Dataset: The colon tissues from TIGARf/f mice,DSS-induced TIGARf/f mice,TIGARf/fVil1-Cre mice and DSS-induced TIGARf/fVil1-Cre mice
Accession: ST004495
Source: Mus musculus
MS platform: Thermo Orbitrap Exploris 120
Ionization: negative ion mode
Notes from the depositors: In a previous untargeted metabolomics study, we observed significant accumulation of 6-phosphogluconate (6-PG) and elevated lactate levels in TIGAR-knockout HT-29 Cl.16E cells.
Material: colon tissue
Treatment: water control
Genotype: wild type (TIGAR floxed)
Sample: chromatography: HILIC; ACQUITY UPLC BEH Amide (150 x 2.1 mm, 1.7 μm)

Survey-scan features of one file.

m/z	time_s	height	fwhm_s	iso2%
217.878	60	2.6e5	8	-
209.155	60	1.0e6	5	-
396.146	60	1.0e6	3	-
415.306	60	9.7e5	2	-
209.068	60	9.4e5	1	-
716.365	60	5.8e5	1	-
461.290	60	4.7e5	1	-
197.118	60	2.8e5	1	-
275.023	60	2.7e5	1	-
237.150	60	2.6e5	2	-
192.856	60	1.5e5	1	-
413.290	60	7.4e5	2	-
475.175	60	6.8e5	3	-
259.119	60	5.7e5	1	-
403.195	60	5.6e5	2	-
157.024	60	5.4e5	1	-
475.326	60	4.8e5	1	-
177.092	60	4.1e5	2	-
337.185	60	3.8e5	5	-
760.390	60	3.0e5	1	-
191.108	60	3.0e5	1	-
409.145	60	2.4e5	3	-
659.342	60	2.4e5	2	-
557.178	60	2.3e5	2	-
369.126	60	2.3e5	2	-
212.075	60	2.1e5	7	-
645.326	60	1.9e5	2	-
118.993	60	1.8e5	7	-
251.165	60	1.8e5	1	-
411.165	60	1.4e5	1	-
200.012	61	7.4e5	2	-
440.160	61	4.6e5	1	-
441.157	61	2.9e5	1	-
325.311	61	2.8e5	2	-
724.646	61	2.6e5	1	-
411.317	61	1.9e5	6	-
698.631	61	1.8e5	1	-
372.275	61	1.8e5	1	-
336.910	61	1.7e5	5	-
196.994	61	1.6e5	7	-
669.279	61	1.5e5	1	-
701.604	61	1.5e5	2	-
387.275	61	1.5e5	1	-
498.165	61	1.5e5	1	-
179.071	61	8.0e5	1	-
160.957	61	6.4e5	1	-
166.051	61	4.5e5	2	-
413.141	61	4.2e5	1	-
162.954	61	3.9e5	1	-
202.009	61	3.0e5	2	-
371.153	61	1.9e5	2	-
365.245	61	1.5e5	1	-
507.369	61	1.4e5	1	-
206.163	61	1.2e5	4	-
557.202	61	5.1e5	1	42
213.964	61	3.4e5	1	-
370.984	61	2.1e5	2	-
361.149	61	1.5e5	1	-
563.235	61	1.5e5	1	-
163.077	61	1.5e5	2	-
726.660	61	1.5e5	2	-
381.231	61	1.4e5	7	-
729.635	61	1.3e5	2	-
379.155	61	1.0e6	3	-
323.169	61	4.0e5	6	-
382.130	61	3.3e5	3	-
467.349	61	3.0e5	8	-
642.225	61	2.8e5	2	-
557.336	61	2.1e5	1	-
524.323	61	1.9e5	1	-
461.158	61	1.9e5	3	-
384.311	61	1.8e5	1	-
412.343	61	1.7e5	2	-
167.010	61	1.7e5	2	-
614.537	61	1.4e5	1	-
169.087	62	3.8e5	2	-
125.097	62	2.1e5	1	-
183.005	62	2.0e5	4	-
304.228	62	1.8e5	1	-
111.020	62	1.7e5	3	-
322.239	62	1.6e5	1	-
93.009	62	1.3e5	6	-
889.220	62	1.3e5	1	-
382.296	62	1.3e5	1	-
227.129	62	1.2e5	7	-
241.087	62	8.5e5	2	-
155.071	62	2.2e5	2	-
135.045	62	2.1e5	1	-
161.036	62	1.3e5	2	-
123.009	62	1.2e5	3	-
243.103	62	6.1e5	2	-
152.035	62	5.8e5	2	-
379.248	62	2.7e5	1	-
735.304	62	2.0e5	2	-
373.045	62	1.8e5	5	-
469.029	62	1.7e5	6	-
72.590	62	1.4e5	1	-
162.056	62	1.3e5	3	-
351.122	62	1.2e5	1	-
385.165	63	7.2e5	3	-
479.283	63	3.3e5	1	-
166.040	63	3.1e5	2	-
397.259	63	2.9e5	1	-
291.091	63	2.9e5	1	-
534.198	63	2.8e5	1	-
281.143	63	2.3e5	2	-
377.139	63	2.1e5	2	-
271.155	63	1.8e5	2	-
177.056	63	1.3e5	1	-
202.966	63	1.1e5	3	-
449.173	63	9.7e5	2	31
697.177	63	8.7e5	1	-
529.305	63	6.8e5	2	-
317.161	63	3.7e5	2	-
680.162	63	3.0e5	1	-
700.152	63	2.7e5	1	-
669.437	63	2.3e5	2	-
358.946	63	2.3e5	5	-
442.291	63	2.2e5	3	-
218.877	63	2.1e5	7	-
283.061	63	1.7e5	1	-
149.061	63	1.7e5	4	-
496.383	63	1.6e5	7	-
602.089	63	1.4e5	1	-
210.950	63	1.3e5	7	-
407.328	63	1.3e5	7	-
89.024	63	1.2e5	8	-
240.103	63	2.6e5	2	-
154.947	63	2.5e5	8	-
276.943	63	2.3e5	5	-
459.202	63	2.2e5	2	-
435.151	63	2.2e5	1	-
172.830	63	1.8e5	5	-
439.318	63	1.8e5	6	-
287.140	63	1.5e5	7	-
339.290	63	1.4e5	2	-
516.158	63	1.3e5	1	-
374.919	63	1.3e5	3	-
355.158	64	5.2e5	2	-
185.155	64	2.8e5	3	-
227.108	64	2.7e5	1	-
437.161	64	2.0e5	1	-
125.061	64	1.8e5	2	-
229.091	64	1.7e5	3	-
211.947	64	1.6e5	7	-
601.363	64	1.2e5	1	-
283.110	64	6.9e5	1	-
428.170	64	4.6e5	1	-
340.994	64	3.4e5	3	-
343.969	64	3.3e5	2	-
475.261	64	3.3e5	2	-
421.141	64	3.0e5	1	-
333.156	64	2.0e5	2	-
179.024	64	1.9e5	3	-
489.278	64	1.7e5	1	-
269.212	64	1.2e5	6	-
283.137	64	3.7e5	3	-
168.030	64	2.5e5	2	-
559.291	64	1.7e5	1	-
264.013	64	1.7e5	3	-
433.316	64	1.6e5	2	-
235.083	64	1.5e5	1	-
144.046	65	4.8e5	2	-
96.960	65	3.6e5	3	-
304.236	65	2.8e5	2	-
385.311	65	2.3e5	1	-
258.023	65	1.9e5	3	-
291.233	65	1.2e5	1	-
387.326	65	1.2e5	1	-
153.023	65	7.7e5	2	-
448.174	65	5.8e5	2	-
428.185	65	5.5e5	1	-
485.077	65	5.1e5	1	70
421.156	65	3.3e5	2	-
208.073	65	3.0e5	2	-
430.354	65	1.3e5	2	-
163.015	65	1.3e5	3	-
365.342	65	7.2e5	1	-
361.311	65	3.2e5	2	-
573.331	65	3.2e5	2	-
488.120	65	2.4e5	1	-
136.049	65	2.1e5	3	-
297.244	65	2.1e5	3	-
335.147	65	1.8e5	5	-
481.090	65	1.6e5	1	-
447.064	65	1.2e5	1	-
339.163	65	1.2e5	3	-
326.766	65	1.2e5	1	-
225.008	65	1.1e5	2	-
324.107	65	8.6e5	2	-
154.064	65	6.3e5	2	-
363.326	65	5.2e5	2	-
101.061	65	4.2e5	3	-
351.326	65	3.8e5	2	-
439.283	65	3.8e5	2	-
441.299	65	3.5e5	2	-
167.144	65	3.4e5	2	-
330.762	65	3.0e5	1	-
328.764	65	2.9e5	1	-
182.058	65	2.4e5	2	-
403.134	65	2.2e5	1	-
574.450	65	1.9e5	2	-
224.028	65	1.6e5	2	-
256.117	65	1.4e5	2	-
225.025	65	1.3e5	2	-
92.025	65	1.2e5	2	-
343.191	66	5.5e5	2	-
419.314	66	4.0e5	2	-
470.182	66	2.6e5	1	-
339.327	66	2.5e5	2	-
386.196	66	1.5e5	1	-
717.599	66	1.2e5	1	-
501.319	66	1.2e5	2	-
209.020	66	1.2e5	3	-
150.002	66	4.3e5	1	-
437.267	66	2.0e5	1	-
417.299	66	1.7e5	2	-
497.329	66	1.6e5	2	-
654.604	66	1.4e5	1	-
495.270	66	7.6e5	1	-
416.241	66	7.5e5	1	-
217.017	66	6.5e5	2	-
429.241	66	4.4e5	2	-
415.284	66	3.1e5	2	-
577.273	66	2.5e5	1	-
389.223	66	2.1e5	1	-
148.040	66	2.0e5	2	-
124.002	66	1.9e5	8	-
261.080	66	1.7e5	1	-
325.311	66	1.5e5	2	-
254.147	66	1.4e5	4	-
511.245	66	1.2e5	1	-
393.299	67	4.7e5	1	-
319.264	67	3.4e5	1	-
473.284	67	2.8e5	3	-
232.925	67	2.7e5	1	-
323.295	67	2.6e5	2	-
94.981	67	2.1e5	7	-
242.967	67	1.4e5	8	-
407.257	67	1.4e5	1	-
251.096	67	6.6e5	1	-
403.226	67	6.4e5	1	-
469.255	67	6.1e5	1	-
414.226	67	3.3e5	2	-
157.123	67	2.8e5	9	-
211.170	67	2.3e5	3	-
217.961	67	2.0e5	9	-
163.040	67	2.0e5	1	-
225.951	67	1.8e5	8	-
377.267	67	1.6e5	1	-
401.898	67	1.6e5	5	-
119.050	67	1.3e5	1	-
405.267	67	1.2e5	1	-
635.501	67	6.2e5	2	-
213.186	67	5.2e5	3	-
657.486	67	3.3e5	1	-
237.186	67	3.3e5	1	-
549.320	67	3.0e5	1	-
401.235	67	2.4e5	1	-
295.138	67	2.2e5	4	-
138.971	67	1.4e5	2	-
443.356	67	8.6e5	1	-
129.056	67	5.3e5	3	-
379.226	67	4.4e5	2	-
467.239	67	4.1e5	2	-
241.156	67	4.0e5	1	-
293.249	67	3.0e5	2	-
450.244	67	2.1e5	2	-
691.489	68	8.0e5	1	-
482.287	68	7.6e5	1	-
625.460	68	7.4e5	1	-
187.051	68	7.2e5	1	-
361.191	68	6.8e5	2	-
261.044	68	6.5e5	1	-
75.809	68	5.2e5	1	-
403.288	68	4.4e5	2	-
399.218	68	4.0e5	4	-
711.455	68	3.7e5	1	-
317.161	68	3.4e5	3	-
384.216	68	2.9e5	1	-
368.221	68	9.4e5	2	-
565.521	68	9.4e5	1	-
70.817	68	8.9e5	1	-
366.226	68	6.7e5	2	-
373.045	68	5.9e5	1	-
605.491	68	5.8e5	1	-
645.429	68	5.0e5	1	-
713.465	68	4.6e5	1	-
377.236	68	4.6e5	2	-
404.184	68	4.3e5	1	-
346.236	68	3.1e5	2	-
460.224	68	2.5e5	1	-
353.306	68	2.1e5	2	-
447.270	68	9.4e5	2	-
671.520	68	7.6e5	2	-
139.113	68	5.9e5	2	-
73.030	68	4.2e5	49	-
655.469	68	4.1e5	2	-
341.222	68	4.1e5	2	-
134.047	68	3.9e5	14	-
381.204	68	3.7e5	1	-
239.060	68	3.3e5	6	-
441.252	68	3.1e5	2	-
559.471	69	8.0e5	1	-
314.030	69	6.4e5	1	-
224.142	69	4.0e5	1	-
119.947	69	3.4e5	26	-
539.504	69	5.9e5	1	-
393.227	69	5.5e5	2	-
223.134	69	4.8e5	2	-
499.358	69	2.7e5	5	-
277.181	69	9.6e5	1	-
190.859	69	2.2e5	2	-
631.432	70	8.7e5	2	-
375.257	70	7.8e5	2	-
203.082	70	7.4e5	1	-
178.051	70	6.3e5	1	-
531.439	70	5.1e5	2	-
393.267	70	5.0e5	2	-
356.184	70	5.0e5	2	-
255.512	70	4.8e5	2	-
691.599	70	4.5e5	2	-
601.445	70	4.2e5	1	-
432.193	70	4.0e5	2	-
243.070	70	8.0e5	2	-
335.221	70	7.9e5	2	-
893.680	70	6.7e5	1	-
413.222	70	5.3e5	2	-
697.461	70	4.7e5	2	-
618.432	70	4.6e5	1	-
461.294	70	4.4e5	2	-
628.413	70	3.5e5	1	-
202.073	70	3.0e5	3	-
609.441	70	2.9e5	1	-
161.914	70	2.9e5	5	-
339.290	70	2.8e5	2	-
189.004	70	1.0e6	5	-
313.192	70	7.7e5	2	-
251.202	70	6.3e5	2	-
685.432	70	5.6e5	2	-
435.213	70	3.7e5	2	-
181.051	70	3.2e5	5	-
211.947	70	2.6e5	3	-
118.993	70	2.3e5	15	-
218.876	70	2.2e5	3	-
216.015	71	8.6e5	4	-
422.214	71	6.8e5	2	-
185.155	71	6.7e5	2	-
407.243	71	6.4e5	1	-
239.202	71	6.0e5	2	-
489.213	71	5.2e5	5	-
519.440	71	5.0e5	1	-
115.004	71	4.8e5	5	-
431.194	71	3.1e5	3	-
83.014	71	8.3e5	4	-
145.014	71	8.2e5	7	-
501.242	71	5.9e5	2	-
491.323	71	3.9e5	1	-
346.177	71	3.3e5	1	-
172.064	71	2.5e5	1	-
355.194	71	1.2e5	3	-
128.035	71	5.9e5	4	-
325.275	71	2.5e5	1	-
236.082	71	1.9e5	1	-
155.010	71	1.6e5	1	-
505.424	71	4.9e5	1	-
442.139	71	3.8e5	2	-
467.349	71	3.7e5	14	-
587.427	71	3.1e5	1	-
321.174	71	2.4e5	1	-
379.143	71	2.4e5	1	-
297.040	71	2.4e5	1	-
319.228	71	2.1e5	3	-
415.120	71	1.4e5	1	-
165.067	72	8.8e5	2	-
312.180	72	5.4e5	1	-
292.189	72	5.1e5	2	-
166.015	72	4.4e5	1	-
477.392	72	3.3e5	1	-
138.020	72	3.1e5	3	-
559.396	72	2.9e5	1	-
323.190	72	2.5e5	1	-
285.160	72	1.9e5	1	-
385.190	72	1.7e5	1	-
394.182	72	1.5e5	1	-
489.186	72	1.5e5	1	-
403.163	72	1.4e5	1	-
407.186	72	1.4e5	9	-
95.025	72	1.2e5	3	-
473.211	72	4.8e5	1	-
311.259	72	3.8e5	2	-
555.214	72	1.8e5	1	-
496.384	72	1.5e5	12	-
275.202	72	1.4e5	2	-
171.139	73	5.1e5	2	-
154.051	73	2.2e5	1	-
435.359	73	1.7e5	12	-
407.328	73	1.5e5	14	-
289.181	73	1.3e5	2	-
307.191	73	9.8e5	2	-
